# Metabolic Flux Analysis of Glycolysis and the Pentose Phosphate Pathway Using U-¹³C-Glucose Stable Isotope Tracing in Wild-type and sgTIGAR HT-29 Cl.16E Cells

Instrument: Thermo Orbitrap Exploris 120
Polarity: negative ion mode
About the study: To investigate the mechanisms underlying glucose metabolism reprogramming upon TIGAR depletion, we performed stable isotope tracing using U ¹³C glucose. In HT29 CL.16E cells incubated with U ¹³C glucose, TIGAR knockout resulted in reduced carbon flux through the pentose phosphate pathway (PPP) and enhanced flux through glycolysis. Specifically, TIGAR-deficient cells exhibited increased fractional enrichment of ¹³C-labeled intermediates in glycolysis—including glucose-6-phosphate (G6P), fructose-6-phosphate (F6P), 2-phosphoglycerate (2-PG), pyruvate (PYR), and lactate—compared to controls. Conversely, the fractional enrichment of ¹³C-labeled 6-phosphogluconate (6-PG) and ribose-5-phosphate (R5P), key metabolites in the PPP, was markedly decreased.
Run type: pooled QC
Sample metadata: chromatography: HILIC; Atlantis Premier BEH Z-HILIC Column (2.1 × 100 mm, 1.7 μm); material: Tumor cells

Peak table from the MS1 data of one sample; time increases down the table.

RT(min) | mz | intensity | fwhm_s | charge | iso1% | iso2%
5.59 | 644.031 | 1.2e6 | 2 | 1 | 20 | 10
5.59 | 78.959 | 9.8e5 | 2 | - | - | -
5.59 | 942.587 | 9.5e5 | 2 | 2 | 66 | -
5.59 | 217.003 | 8.5e5 | 11 | - | - | -
5.59 | 563.069 | 7.7e5 | 2 | 1 | 22 | -
5.59 | 663.048 | 6.8e5 | 1 | - | - | -
5.59 | 303.035 | 6.3e5 | 2 | - | - | -
5.59 | 636.043 | 4.9e5 | 2 | 2 | 55 | -
5.59 | 964.570 | 3.7e5 | 2 | 2 | 75 | -
5.59 | 130.087 | 3.5e5 | 5 | - | - | -
5.59 | 650.539 | 3.4e5 | 3 | 2 | 108 | -
5.59 | 74.025 | 3.4e5 | 9 | - | - | -
5.59 | 962.067 | 3.4e5 | 2 | - | - | -
5.59 | 713.034 | 3.1e5 | 3 | - | - | -
5.59 | 178.884 | 3.1e5 | 2 | - | - | -
5.59 | 192.900 | 2.9e5 | 1 | - | - | -
5.59 | 168.981 | 2.9e5 | 2 | - | - | -
5.59 | 617.058 | 2.6e5 | 2 | 2 | 65 | -
5.59 | 724.045 | 2.6e5 | 2 | - | - | -
5.59 | 688.996 | 2.5e5 | 2 | - | - | -
5.59 | 179.892 | 2.3e5 | 2 | - | - | -
5.59 | 996.067 | 2.2e5 | 2 | - | - | -
5.59 | 950.573 | 2.1e5 | 2 | 2 | 126 | -
5.59 | 558.065 | 7.8e5 | 2 | 1 | 17 | -
5.59 | 196.895 | 6.9e5 | 2 | - | - | -
5.59 | 168.991 | 6.0e5 | 2 | - | - | -
5.59 | 201.071 | 5.4e5 | 2 | 1 | 25 | -
5.59 | 180.900 | 4.1e5 | 1 | - | - | -
5.59 | 691.040 | 4.0e5 | 2 | 2 | 42 | -
5.59 | 114.056 | 3.5e5 | 5 | - | - | -
5.59 | 647.034 | 3.3e5 | 2 | - | - | -
5.59 | 820.036 | 3.1e5 | 2 | - | - | -
5.59 | 269.916 | 3.1e5 | 1 | - | - | -
5.59 | 192.023 | 2.6e5 | 1 | - | - | -
5.59 | 212.075 | 2.6e5 | 5 | - | - | -
5.59 | 346.893 | 2.5e5 | 1 | - | - | -
5.59 | 975.560 | 2.5e5 | 2 | - | - | -
5.59 | 986.551 | 2.2e5 | 2 | - | - | -
5.59 | 173.009 | 2.1e5 | 2 | - | - | -
5.59 | 629.560 | 1.9e5 | 2 | - | - | -
5.59 | 702.030 | 1.9e5 | 2 | - | - | -
5.60 | 412.969 | 1.2e6 | 1 | - | - | -
5.60 | 710.061 | 1.1e6 | 3 | 1 | 28 | -
5.60 | 399.974 | 5.3e5 | 1 | - | - | -
5.60 | 101.024 | 5.0e5 | 2 | - | - | -
5.60 | 748.015 | 4.9e5 | 3 | 1 | 25 | -
5.60 | 726.034 | 3.7e5 | 3 | - | - | -
5.60 | 160.025 | 3.1e5 | 1 | - | - | -
5.60 | 699.027 | 2.6e5 | 2 | - | - | -
5.60 | 231.062 | 1.0e6 | 1 | - | - | -
5.60 | 814.044 | 4.7e5 | 2 | 1 | 26 | -
5.60 | 145.014 | 2.2e5 | 2 | - | - | -
5.60 | 167.046 | 1.8e5 | 1 | - | - | -
5.61 | 201.026 | 1.5e6 | 7 | 1 | 13 | -
5.61 | 195.906 | 3.7e5 | 2 | - | - | -
5.61 | 146.966 | 1.0e6 | 2 | - | - | -
5.61 | 154.062 | 3.3e5 | 2 | - | - | -
5.61 | 272.883 | 3.3e5 | 2 | - | - | -
5.61 | 964.089 | 2.7e5 | 1 | - | - | -
5.61 | 942.108 | 2.0e5 | 2 | 1 | 19 | -
5.62 | 300.049 | 1.7e6 | 3 | 1 | 10 | -
5.62 | 439.011 | 4.1e5 | 4 | - | - | -
5.62 | 499.032 | 3.9e5 | 4 | - | - | -
5.62 | 521.014 | 3.6e5 | 4 | - | - | -
5.62 | 174.041 | 7.8e5 | 1 | - | - | -
5.62 | 89.024 | 7.0e5 | 7 | - | - | -
5.62 | 314.042 | 5.7e5 | 1 | - | - | -
5.62 | 395.035 | 1.8e5 | 2 | - | - | -
5.63 | 417.029 | 1.1e6 | 3 | 1 | 12 | -
5.63 | 614.100 | 5.4e5 | 2 | 1 | 23 | -
5.63 | 115.004 | 4.7e5 | 4 | - | - | -
5.63 | 128.035 | 4.6e5 | 3 | - | - | -
5.63 | 483.042 | 4.2e5 | 2 | - | - | -
5.63 | 1007.093 | 3.3e5 | 2 | 1 | 28 | -
5.63 | 215.067 | 3.2e5 | 2 | - | - | -
5.63 | 468.999 | 2.6e5 | 2 | - | - | -
5.63 | 133.014 | 1.8e6 | 2 | 1 | 6 | -
5.63 | 671.060 | 1.7e6 | 2 | 1 | 16 | 5
5.63 | 391.022 | 1.5e6 | 2 | 1 | 12 | 5
5.63 | 111.009 | 1.4e6 | 1 | 1 | 6 | -
5.63 | 985.111 | 1.1e6 | 2 | 1 | 26 | -
5.63 | 693.042 | 8.7e5 | 2 | 1 | 20 | -
5.63 | 963.129 | 6.9e5 | 2 | 1 | 24 | 10
5.63 | 210.008 | 6.7e5 | 1 | - | - | -
5.63 | 138.980 | 4.3e5 | 2 | - | - | -
5.63 | 351.000 | 3.7e5 | 2 | - | - | -
5.63 | 410.975 | 3.6e5 | 2 | - | - | -
5.63 | 996.101 | 3.4e5 | 1 | - | - | -
5.63 | 687.062 | 3.1e5 | 1 | - | - | -
5.63 | 775.046 | 2.6e5 | 2 | 1 | 23 | -
5.63 | 173.009 | 2.5e5 | 2 | - | - | -
5.63 | 653.040 | 2.4e5 | 2 | - | - | -
5.63 | 263.005 | 2.3e5 | 3 | - | - | -
5.63 | 850.066 | 2.1e5 | 2 | - | - | -
5.63 | 941.147 | 2.1e5 | 2 | 1 | 34 | -
5.63 | 817.094 | 2.1e5 | 2 | 2 | 66 | -
5.63 | 75.009 | 2.0e5 | 2 | - | - | -
5.63 | 996.603 | 1.9e5 | 1 | - | - | -
5.63 | 490.947 | 1.9e5 | 1 | - | - | -
5.63 | 78.261 | 1.9e5 | 2 | - | - | -
